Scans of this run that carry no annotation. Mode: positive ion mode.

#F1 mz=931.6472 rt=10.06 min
931.6432 100
175.1329 2

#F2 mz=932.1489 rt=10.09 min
932.1464 100
931.6443 92
932.6468 53
932.0216 2
932.2837 2
931.1319 1

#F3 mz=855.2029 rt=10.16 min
855.2073 100
356.0740 19
355.0703 16
357.0710 14
371.1014 7
281.0504 7
341.0188 6
300.0639 5
223.0636 5
224.0712 5
373.1031 5
299.0691 4
282.0536 4
447.1169 4
430.0952 4
342.0209 4
301.0667 4
429.0879 3

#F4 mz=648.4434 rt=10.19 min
648.4420 100
216.9251 3
646.4873 2
285.3009 2
206.8934 2

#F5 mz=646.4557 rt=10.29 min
287.1967 100
457.3683 92
400.2630 73
592.5287 67
218.9223 61
342.7220 59
458.3629 56
380.2481 54
409.2621 52
216.9259 51
351.2228 48
82.9470 48

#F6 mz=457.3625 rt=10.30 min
457.3631 100
184.8922 7
455.3455 4

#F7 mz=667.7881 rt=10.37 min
667.7882 100
597.4832 6
648.4384 3
226.9519 3
598.4790 3
612.4579 2
282.2916 2
648.0995 2
287.2018 2
135.1184 2

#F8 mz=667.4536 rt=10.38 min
667.4546 100
597.4794 6
287.1948 3
284.8138 3
664.4360 3
598.4829 2
613.4697 2
648.4553 2

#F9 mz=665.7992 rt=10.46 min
216.9236 100
597.4773 96
226.9545 86
663.5494 83
389.2494 78
284.8177 73
438.2988 73
663.4367 69

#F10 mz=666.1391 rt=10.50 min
499.3794 100
133.0242 34
500.3792 30
389.2498 17
226.9541 16
597.4875 15
175.1287 13
467.3117 13
663.4609 13
447.2964 13
583.3878 12
662.4595 10

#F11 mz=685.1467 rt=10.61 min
216.9204 100
447.2937 90
682.1970 86
682.4517 84
682.7076 77
563.3784 73
681.9591 71
467.3147 70
668.0906 61
313.1970 59
525.3607 56
682.9366 56
158.9635 51
409.2641 51
389.2522 50

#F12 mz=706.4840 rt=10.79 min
706.4838 100
216.9248 2
687.1356 2
496.3351 1
438.2931 1
675.4862 1
704.5957 1
409.7656 1
447.2949 1

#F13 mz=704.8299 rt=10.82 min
702.5103 100
701.5087 85
419.2516 52
496.3343 40
420.2587 31
467.3138 21
698.3019 20
467.8051 18
563.3785 17
380.2456 17
438.2879 16

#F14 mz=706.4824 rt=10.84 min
706.4824 100
607.3920 2
495.2661 2
551.3304 1
663.4556 1
389.2468 1
438.2899 1
608.4020 1
703.5158 1
117.0927 1
505.3258 1

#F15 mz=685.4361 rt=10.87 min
685.4363 100

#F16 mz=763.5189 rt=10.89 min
101.0717 100
706.4862 14
706.1502 12
706.8167 10
701.5058 9
707.1544 7
702.5114 6
102.0762 5
706.6364 3
703.5120 3
97.0759 2
761.4546 2

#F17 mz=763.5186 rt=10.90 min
101.0715 100
706.4821 32
706.1520 24
706.8192 19
102.0743 7
707.8157 6
331.2229 4
701.5085 4
707.1438 3
702.5090 3
420.2531 3
99.0861 3
670.4589 3

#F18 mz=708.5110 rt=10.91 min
706.4844 100
706.1493 81
706.8180 70

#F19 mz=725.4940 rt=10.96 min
685.4373 100
725.4949 49
686.4403 48
706.4835 18
687.4396 15
706.1469 12
706.8221 8
707.1645 5
722.0002 4
707.4850 3
688.4497 3
722.4846 2
158.9647 2
216.9232 2

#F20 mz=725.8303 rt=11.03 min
725.8306 100
685.4355 9
686.4409 5
687.4552 2
722.4835 1
527.4164 1
438.2889 1
496.3248 1
157.1063 1
467.8102 1
722.2201 1
706.4869 1
722.9866 1
621.4298 1
233.1749 1
226.9557 1
569.4587 1
563.3855 1

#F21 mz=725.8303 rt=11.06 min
725.8300 100
685.4312 4
686.4357 2
226.9507 1
706.1523 1
216.9206 1
496.8313 1
158.9630 1
706.8243 1
228.8168 1
679.4621 1

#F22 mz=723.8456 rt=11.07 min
685.4352 100
686.4421 45
721.4812 34
722.2308 32
721.2292 28
720.9868 28
226.9530 23
467.3134 22
438.2879 15
563.3881 15
721.5901 15
721.7299 13
409.2656 13
721.9731 12
389.2504 11
496.3308 10
706.8231 10
517.8397 9

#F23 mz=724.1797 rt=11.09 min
685.4393 100
721.4877 72
686.4370 54
720.9856 50
721.2322 48
722.2135 46
721.9756 44
313.2002 36
226.9542 34
721.7453 29
216.9232 28
496.3307 28
438.2865 28
722.4855 27
409.7635 21
447.2910 21
496.8458 19
687.4398 18

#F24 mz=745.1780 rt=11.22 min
745.1771 100
725.8270 10
725.4900 8
726.5096 3
742.9895 3
743.2414 2
409.2662 2
641.4247 2

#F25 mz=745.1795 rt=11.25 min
745.1776 100
725.8284 4
725.4980 3
743.5130 2
743.2625 2
726.1719 1
742.7641 1
216.9221 1
743.0004 1
90.9789 1
743.4837 1
467.8055 1
89.0608 1
525.3586 1
215.1443 1

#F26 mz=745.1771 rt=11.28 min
745.1772 100
725.8386 1
726.1725 1
467.8100 1
725.5055 1
467.3058 1
158.9649 1
389.2549 1
743.5284 1
463.3634 1
541.4411 1
517.6047 1

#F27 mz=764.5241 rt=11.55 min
764.5257 100
226.9528 2
744.8508 2
761.7619 2
762.5071 1
438.2928 1
333.2380 1
447.2972 1
409.2762 1
496.3363 1
117.0945 1
745.2010 1
453.3644 1
157.1219 1
761.9963 1
759.0195 1

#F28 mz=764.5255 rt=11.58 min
764.5253 100
226.9504 1
496.3290 1
554.3684 1
333.2444 1
409.2648 1
762.2581 1
90.9769 1
762.5302 1
763.0081 1
438.2861 1
583.3838 1
679.4538 1
447.2879 1
372.2383 1
751.6721 1
466.2954 1

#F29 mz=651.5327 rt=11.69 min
651.5303 100
287.1964 77
288.2004 9
409.3107 4
649.4619 4
216.9244 3
90.9767 3

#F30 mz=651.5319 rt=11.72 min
651.5311 100
287.1977 76
288.1990 9
409.3070 8
410.3192 2

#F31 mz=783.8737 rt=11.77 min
783.8716 100
651.5274 16
764.5201 8
764.8611 7
187.0387 6
287.1971 6
764.1879 6
652.5278 5
782.1839 5
781.1760 3
765.5329 3
765.2153 3
216.9293 3
525.3434 3

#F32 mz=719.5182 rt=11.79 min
651.5330 100
287.1952 44
652.5349 44
653.5399 11
288.2016 7
654.5367 3
717.9998 3

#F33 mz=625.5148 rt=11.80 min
622.0288 100
625.5143 67
287.1981 62
623.0333 33
288.2013 14
540.0056 13
558.0080 9
477.9926 7
541.0094 6
393.9741 6
273.1841 6
383.2928 4
475.9920 4
415.9744 4
456.0001 4
292.9273 3
559.0172 3
621.9576 3

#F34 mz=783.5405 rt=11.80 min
783.5342 100
651.5311 8
187.0377 5
764.1890 5
781.1935 4
625.5179 3
496.8359 3
287.1971 3
226.9555 2
583.3971 2
764.8547 2

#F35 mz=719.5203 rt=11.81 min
651.5310 100
652.5336 42
287.1976 25
653.5362 9
717.9738 6
409.3053 5
651.4498 4

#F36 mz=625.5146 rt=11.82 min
625.5168 100
287.1969 91
622.0286 89
623.0305 34
540.0081 18
288.2008 16
558.0159 10
477.9863 8
541.0111 7
383.2944 6
621.9746 6
455.9904 5
413.9757 5
475.9895 5
393.9718 4
125.9916 4
415.9756 4
351.9622 4

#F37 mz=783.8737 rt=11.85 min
783.8734 100
187.0383 2
651.5329 2
782.2001 2
764.5234 2
380.2463 1
226.9510 1
525.3506 1
652.5426 1
287.1961 1
525.8608 1
516.8691 1

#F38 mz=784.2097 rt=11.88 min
784.2076 100
651.5316 4
187.0368 4
764.5288 2
525.8532 2
467.8175 1
652.5280 1
438.2882 1
781.4603 1
496.3442 1
409.2612 1
625.5112 1

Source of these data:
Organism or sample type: Homo sapiens
Instrument: maXis
Preparation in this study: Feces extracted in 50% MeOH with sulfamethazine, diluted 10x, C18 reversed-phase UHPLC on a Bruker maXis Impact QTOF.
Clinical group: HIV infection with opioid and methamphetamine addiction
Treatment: no buffer
Extract: 50% methanol
Material: feces
Method: C18 RP-UHPLC, Bruker maXis Impact
Data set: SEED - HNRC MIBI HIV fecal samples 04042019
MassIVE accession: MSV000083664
